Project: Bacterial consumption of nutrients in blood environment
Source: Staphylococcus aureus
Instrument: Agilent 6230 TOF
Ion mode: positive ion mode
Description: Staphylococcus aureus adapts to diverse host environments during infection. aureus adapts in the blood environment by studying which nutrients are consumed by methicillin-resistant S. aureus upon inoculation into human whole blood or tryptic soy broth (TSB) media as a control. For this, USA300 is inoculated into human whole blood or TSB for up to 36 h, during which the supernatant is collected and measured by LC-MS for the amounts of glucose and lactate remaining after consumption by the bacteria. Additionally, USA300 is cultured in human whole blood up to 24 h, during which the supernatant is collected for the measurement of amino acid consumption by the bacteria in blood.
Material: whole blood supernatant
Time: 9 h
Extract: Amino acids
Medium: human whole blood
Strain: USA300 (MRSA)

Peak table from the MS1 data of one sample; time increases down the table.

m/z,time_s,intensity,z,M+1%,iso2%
403.234,56,1.0e4,-,-,-
350.149,56,9.5e3,-,-,-
377.327,57,3.4e4,-,-,-
638.325,57,1.3e4,-,-,-
524.433,58,3.6e4,-,-,-
547.429,58,3.4e4,-,-,-
565.443,58,3.4e4,-,-,-
610.503,58,3.3e4,-,-,-
567.459,58,3.3e4,-,-,-
611.488,58,2.8e4,-,-,-
261.204,58,2.6e4,-,-,-
609.473,58,2.3e4,-,-,-
270.107,58,1.5e4,-,-,-
405.370,58,1.5e4,-,-,-
359.317,58,1.5e4,-,-,-
433.342,58,1.3e4,-,-,-
569.461,59,3.4e4,1,60,-
562.419,59,3.3e4,-,-,-
545.396,59,3.3e4,-,-,-
481.361,59,3.2e4,-,-,-
113.132,59,3.1e4,-,-,-
431.251,59,3.0e4,-,-,-
71.085,59,2.6e4,-,-,-
482.391,59,2.4e4,-,-,-
511.394,59,2.3e4,-,-,-
292.078,59,2.2e4,-,-,-
389.274,59,1.6e4,-,-,-
550.436,59,1.5e4,-,-,-
554.445,59,1.5e4,-,-,-
504.407,59,1.5e4,-,-,-
622.493,59,1.1e4,-,-,-
514.380,59,1.1e4,-,-,-
509.392,60,3.9e4,-,-,-
311.110,60,2.5e4,-,-,-
504.338,60,2.4e4,-,-,-
453.372,60,1.8e4,-,-,-
435.217,60,1.2e4,-,-,-
631.451,61,3.7e4,1,46,-
637.313,61,3.3e4,-,-,-
543.411,61,3.3e4,1,43,-
515.392,61,3.3e4,-,-,-
305.251,61,3.1e4,-,-,-
558.458,61,3.0e4,-,-,-
477.363,61,2.5e4,-,-,-
341.298,61,2.4e4,-,-,-
605.452,61,2.2e4,-,-,-
419.324,61,1.9e4,-,-,-
223.169,61,1.9e4,-,-,-
695.352,61,1.8e4,-,-,-
649.459,61,1.6e4,-,-,-
608.476,61,1.5e4,-,-,-
452.376,61,1.5e4,-,-,-
502.388,61,1.4e4,-,-,-
584.457,61,1.3e4,-,-,-
287.237,61,1.3e4,-,-,-
657.529,62,3.9e4,-,-,-
450.362,62,3.5e4,-,-,-
461.340,62,3.4e4,-,-,-
579.411,62,3.3e4,-,-,-
295.229,62,3.2e4,-,-,-
466.365,62,2.5e4,-,-,-
587.435,62,2.5e4,-,-,-
571.470,62,2.4e4,1,51,-
607.454,62,2.3e4,-,-,-
435.355,62,2.1e4,-,-,-
629.446,62,2.0e4,-,-,-
513.379,62,2.0e4,-,-,-
409.365,62,1.9e4,-,-,-
496.391,62,1.9e4,-,-,-
239.233,62,1.9e4,-,-,-
225.218,62,1.8e4,-,-,-
484.391,62,1.7e4,-,-,-
258.212,62,1.7e4,-,-,-
542.434,62,1.6e4,-,-,-
510.403,62,1.6e4,-,-,-
721.495,62,1.5e4,-,-,-
665.458,62,1.5e4,-,-,-
647.464,62,1.4e4,-,-,-
478.353,62,1.1e4,-,-,-
621.498,63,3.9e4,-,-,-
994.740,63,2.8e4,1,63,-
642.433,63,2.5e4,-,-,-
441.377,63,2.5e4,-,-,-
992.725,63,2.1e4,-,-,-
532.388,63,1.8e4,-,-,-
581.489,63,1.8e4,-,-,-
738.430,63,1.8e4,-,-,-
407.384,63,1.7e4,-,-,-
322.272,63,1.4e4,-,-,-
819.520,64,3.3e4,1,57,-
380.205,64,3.0e4,-,-,-
304.239,64,2.9e4,-,-,-
601.477,64,2.9e4,1,62,-
365.189,64,2.9e4,-,-,-
443.207,64,2.7e4,-,-,-
528.417,64,2.4e4,-,-,-
155.052,64,1.8e4,-,-,-
81.988,64,1.6e4,-,-,-
306.252,64,1.6e4,-,-,-
405.262,65,3.3e4,-,-,-
